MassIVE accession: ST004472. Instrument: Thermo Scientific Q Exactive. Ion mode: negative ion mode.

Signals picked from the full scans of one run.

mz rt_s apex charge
110.024 467 4.9e4 -
120.045 467 4.9e4 -
159.905 467 4.8e4 -
192.030 467 4.7e4 -
132.993 467 4.3e4 -
112.040 467 4.3e4 -
173.004 469 4.1e5 -
220.031 469 3.8e5 -
225.026 469 3.3e5 -
329.152 469 3.2e5 1
121.032 469 2.9e5 -
136.863 469 1.7e5 -
189.036 469 1.6e5 -
152.883 469 1.3e5 -
150.886 469 1.3e5 -
227.023 469 1.1e5 -
89.035 469 1.0e5 -
186.040 469 9.6e4 -
103.022 469 8.2e4 -
168.041 469 6.1e4 -
152.035 469 5.9e4 -
300.968 469 5.5e4 -
156.066 469 5.4e4 -
211.084 469 5.3e4 -
160.040 469 5.2e4 -
319.055 469 5.0e4 -
216.078 469 4.5e4 -
168.030 469 4.5e4 -
343.116 469 4.4e4 -
317.058 469 4.0e4 -
134.047 470 3.2e5 -
223.029 470 3.1e5 -
199.170 470 2.4e5 1
219.139 470 1.5e5 -
182.057 470 1.4e5 -
151.062 470 1.3e5 -
158.061 470 8.9e4 -
186.957 470 6.3e4 -
122.025 470 6.3e4 -
153.059 470 6.0e4 -
217.030 470 5.3e4 -
162.019 470 5.2e4 -
282.109 470 4.7e4 -
284.981 470 4.3e4 -
318.086 470 4.2e4 -
192.958 470 4.2e4 -
135.031 470 4.2e4 -
123.048 472 2.1e5 -
326.110 472 9.5e4 -
135.048 472 8.7e4 -
282.984 472 7.0e4 -
188.955 472 5.8e4 -
173.093 472 5.0e4 -
221.139 472 4.7e4 -
137.035 472 4.6e4 -
141.070 472 4.3e4 -
130.087 473 3.8e5 -
105.038 473 2.3e5 -
135.045 473 2.1e5 -
219.142 473 1.0e5 -
297.014 473 5.0e4 -
100.022 473 4.7e4 -
244.916 473 4.5e4 -
144.012 473 4.5e4 -
115.939 473 4.1e4 -
169.833 474 3.7e5 -
87.045 474 3.4e5 -
227.201 474 1.1e5 -
156.018 474 7.1e4 -
171.830 474 6.9e4 -
122.061 474 6.7e4 -
246.913 474 5.4e4 -
293.028 474 5.1e4 -
154.880 474 5.1e4 -
340.943 474 4.4e4 -
261.067 476 2.1e5 -
171.832 476 1.3e5 -
250.048 476 8.5e4 -
280.987 476 5.7e4 -
310.973 476 5.4e4 -
196.073 476 4.3e4 -
92.025 476 4.0e4 -
129.092 477 1.7e5 -
85.999 477 1.4e5 -
169.070 477 1.3e5 -
165.019 477 8.7e4 -
139.984 477 7.9e4 -
231.062 477 5.8e4 -
173.829 477 5.8e4 -
208.845 477 4.4e4 -
120.987 477 4.2e4 -
115.076 479 3.0e5 -
134.036 479 1.7e5 -
156.998 479 9.0e4 -
183.069 479 8.6e4 -
268.801 479 6.9e4 -
156.005 479 6.2e4 -
165.050 479 4.9e4 -
266.804 479 4.2e4 -
98.025 480 1.6e5 -
118.030 480 1.0e5 -
252.045 480 4.4e4 -
250.981 482 2.6e5 -
112.015 482 6.4e4 -
270.798 482 4.4e4 -
252.978 483 1.0e5 -
145.040 483 5.9e4 -
253.032 483 4.6e4 -
235.072 485 2.4e5 -
136.991 485 6.5e4 -
141.070 485 5.4e4 -
245.053 486 8.2e4 -
218.935 486 6.0e4 -
176.983 486 5.0e4 -
245.060 488 2.2e5 -
76.970 489 2.1e5 -
186.103 490 3.4e5 -
95.980 490 1.0e5 -
96.977 490 6.9e4 -
311.104 490 4.9e4 -
411.107 492 2.5e5 1
255.089 492 2.4e5 -
435.152 492 2.2e5 1
375.131 492 1.9e5 1
193.013 492 6.6e4 -
114.031 492 4.7e4 -
156.001 493 1.3e5 -
79.939 493 4.7e4 -
359.151 495 6.2e4 -
96.009 496 5.2e4 -
281.108 502 6.6e4 -
218.053 502 4.8e4 -
187.087 502 4.2e4 -
244.109 504 1.6e5 1
286.912 504 7.5e4 -
235.953 505 2.3e5 -
163.082 505 1.4e5 -
226.801 505 5.7e4 -
177.905 505 4.5e4 -
232.924 505 4.2e4 -
199.058 507 5.3e4 -
176.033 513 5.1e4 -
174.036 514 1.5e5 -
224.803 517 1.2e5 -
132.900 518 1.6e5 -
137.892 518 1.0e5 -
172.088 518 5.7e4 -
135.894 520 3.2e5 -
88.998 521 8.0e4 -
259.113 523 1.2e5 1
140.964 523 6.0e4 -
176.002 524 1.6e5 -
88.997 524 8.3e4 -
313.098 524 8.0e4 -
153.103 527 2.6e5 1
190.026 527 8.0e4 -
229.072 527 7.7e4 -
336.135 529 1.3e5 1
236.953 529 9.5e4 -
185.043 529 7.5e4 -
141.070 529 6.6e4 -
198.892 530 5.5e4 -
103.074 531 9.3e4 -
156.965 533 4.8e4 -
249.051 536 7.9e4 -
206.046 536 4.1e4 -
181.009 537 7.6e4 -
180.926 537 4.6e4 -
132.982 537 4.0e4 -
128.035 539 2.2e5 -
123.988 539 8.7e4 -
84.045 539 5.1e4 -
140.963 540 7.2e4 -
74.962 540 4.9e4 -
153.103 543 1.4e5 -
141.070 546 6.6e4 -
307.067 546 5.7e4 -
193.911 546 5.2e4 -
106.041 547 3.8e5 1
285.085 547 3.1e5 1
194.906 547 2.6e5 -
225.064 547 2.1e5 -
142.066 547 1.9e5 -
278.000 547 1.3e5 -
283.023 547 6.8e4 -
288.060 549 1.5e5 -
204.079 549 1.5e5 -
429.154 549 1.3e5 1
299.070 549 1.2e5 -
72.009 549 1.1e5 -
320.997 549 9.4e4 -
487.112 549 7.5e4 -
159.092 549 5.7e4 -
157.077 549 4.1e4 -
166.014 550 5.8e4 -
180.041 550 5.8e4 -
185.082 550 5.2e4 -
239.059 552 1.9e5 -
164.047 552 1.8e5 -
319.000 552 1.4e5 -
171.102 552 1.2e5 -
407.172 552 1.1e5 1
158.939 552 9.7e4 -
146.988 552 9.2e4 -
258.921 552 5.9e4 -
198.954 552 5.9e4 -
412.125 552 5.2e4 -
250.145 552 4.7e4 -
91.029 552 4.5e4 -
171.066 552 4.3e4 -
200.119 552 4.1e4 -
390.143 553 3.8e5 1
368.161 553 3.8e5 1
232.069 553 3.4e5 -
200.048 553 2.3e5 -
165.006 553 2.2e5 -
356.171 553 1.4e5 1
312.908 553 1.3e5 1
330.919 553 1.3e5 -
235.072 553 1.2e5 -
117.928 553 1.1e5 -
348.139 553 9.2e4 -
169.087 553 8.1e4 -
213.186 553 7.9e4 -
538.193 553 7.0e4 -
220.971 553 6.4e4 -
398.123 553 6.3e4 -
425.123 553 5.6e4 -
327.086 553 5.3e4 -
80.917 553 5.3e4 -
183.102 553 5.2e4 -
187.107 553 5.0e4 -
247.990 553 5.0e4 -
241.056 553 4.6e4 -
160.935 553 4.5e4 -
261.059 553 4.3e4 -
172.142 553 4.2e4 -
489.110 553 4.1e4 -
119.050 554 3.9e5 1
118.066 554 3.1e5 -
95.025 554 2.5e5 -
302.106 554 2.4e5 -
249.049 554 2.1e5 -
322.061 554 1.9e5 1
72.009 554 1.8e5 -
340.033 554 1.6e5 -
445.091 554 1.6e5 -
146.061 554 1.4e5 -
334.152 554 1.3e5 -
202.045 554 9.9e4 -
306.083 554 8.6e4 -
262.048 554 8.6e4 -
409.091 554 8.4e4 -
448.101 554 8.0e4 -
338.037 554 7.5e4 -
189.042 554 7.4e4 -
309.170 554 6.3e4 -
577.203 554 6.1e4 -
433.135 554 6.0e4 -
367.106 554 5.7e4 -
427.118 554 5.6e4 -
221.800 554 5.6e4 -
163.063 554 5.6e4 -
342.029 554 5.2e4 -
284.096 554 5.2e4 -
217.836 554 4.8e4 -
78.919 554 4.6e4 -
223.798 554 4.5e4 -
124.905 554 4.5e4 -
123.946 554 4.2e4 -
411.141 554 4.1e4 -
263.997 554 4.1e4 -
103.040 556 4.0e5 -
94.925 556 3.1e5 -
115.920 556 1.3e5 -
99.926 556 8.7e4 -
212.834 556 8.2e4 -
280.050 556 6.7e4 -
279.989 556 5.6e4 -
447.086 556 4.9e4 -
153.868 556 4.3e4 -
403.074 556 4.3e4 -
134.025 556 4.2e4 -
195.906 557 5.2e4 -
185.118 557 5.0e4 -
126.056 557 4.5e4 -
118.004 557 4.4e4 -
157.050 557 4.2e4 -
108.045 557 4.1e4 -
92.928 559 4.3e5 -
101.061 559 3.5e5 -
204.064 559 3.1e5 1
109.040 559 3.1e5 1
203.175 559 7.9e4 -
146.989 559 6.9e4 -
89.051 559 5.9e4 -
238.039 559 5.5e4 -
88.998 559 4.9e4 -
155.071 559 4.5e4 -
378.214 559 4.4e4 -
211.134 559 4.2e4 -
304.033 559 4.1e4 -
391.125 560 9.1e4 -
141.070 560 7.9e4 -
385.108 560 6.0e4 -
196.025 560 4.4e4 -
188.905 560 4.4e4 -
157.006 560 4.2e4 -
248.054 561 1.2e5 -
216.087 561 1.1e5 -
216.051 561 9.9e4 -
209.949 561 9.8e4 -
262.022 561 8.0e4 -
189.070 563 4.1e5 -
148.040 563 1.7e5 -
286.067 563 1.2e5 -
218.006 563 1.0e5 -
210.041 563 7.2e4 -
71.013 563 7.2e4 -
256.006 563 5.4e4 -
328.077 563 5.3e4 -
109.040 564 3.1e5 -
137.024 564 7.6e4 -
327.994 564 4.3e4 -
209.154 564 4.0e4 -
164.036 566 7.0e4 -
267.094 567 2.9e5 -
218.006 567 1.1e5 -
124.984 569 3.3e5 -
201.124 569 1.6e5 -
204.099 569 8.6e4 -
405.164 569 8.3e4 -
298.044 569 7.3e4 -
207.077 569 7.2e4 -
190.051 569 6.6e4 -
248.973 569 6.1e4 -
240.075 569 5.0e4 -
332.011 569 5.0e4 -
131.071 569 4.7e4 -
303.081 570 4.1e5 1
105.989 570 3.5e5 -
300.106 570 3.1e5 1
318.028 570 2.2e5 -
445.200 570 1.7e5 -
112.985 570 1.4e5 -
459.195 570 1.1e5 -
240.085 570 1.0e5 -
346.015 570 9.9e4 -
334.020 570 7.6e4 -
221.104 570 7.0e4 -
322.088 570 5.5e4 -
336.017 570 5.1e4 -
361.039 570 4.8e4 -
517.154 570 4.7e4 -
392.068 570 4.6e4 -
218.066 570 4.4e4 -
416.198 570 4.1e4 -
218.137 571 4.3e4 -
99.045 571 4.1e4 -
282.096 573 4.7e4 -
233.064 574 1.9e5 -
260.083 574 1.9e5 -
141.070 574 1.0e5 -
127.001 574 8.3e4 -
123.988 574 6.3e4 -
181.073 576 3.1e5 -
115.007 576 4.3e4 -
164.005 577 2.9e5 -
235.061 577 5.9e4 -
130.070 578 2.2e5 -
242.078 578 1.4e5 -
284.267 578 7.4e4 -
226.013 578 6.5e4 -
165.055 578 4.8e4 -
176.035 578 4.3e4 -
120.057 578 4.2e4 -
317.148 580 2.0e5 -
364.124 580 1.1e5 -
295.166 580 1.0e5 -
122.024 580 6.1e4 -
170.082 580 5.0e4 -
382.109 580 4.8e4 -
219.100 581 3.5e5 -
87.045 581 3.0e5 -
194.046 581 2.5e5 -
113.061 581 1.9e5 -
321.080 581 1.9e5 -
147.031 581 1.4e5 -
299.137 581 1.3e5 -
219.003 581 9.2e4 -
388.183 581 8.8e4 -
222.021 581 8.2e4 -
285.157 581 5.8e4 -
268.122 583 3.2e5 1
359.150 583 2.5e5 -
306.049 583 2.4e5 -
409.147 583 1.9e5 -
214.069 583 1.9e5 -
377.122 583 1.7e5 -
228.064 583 1.5e5 -
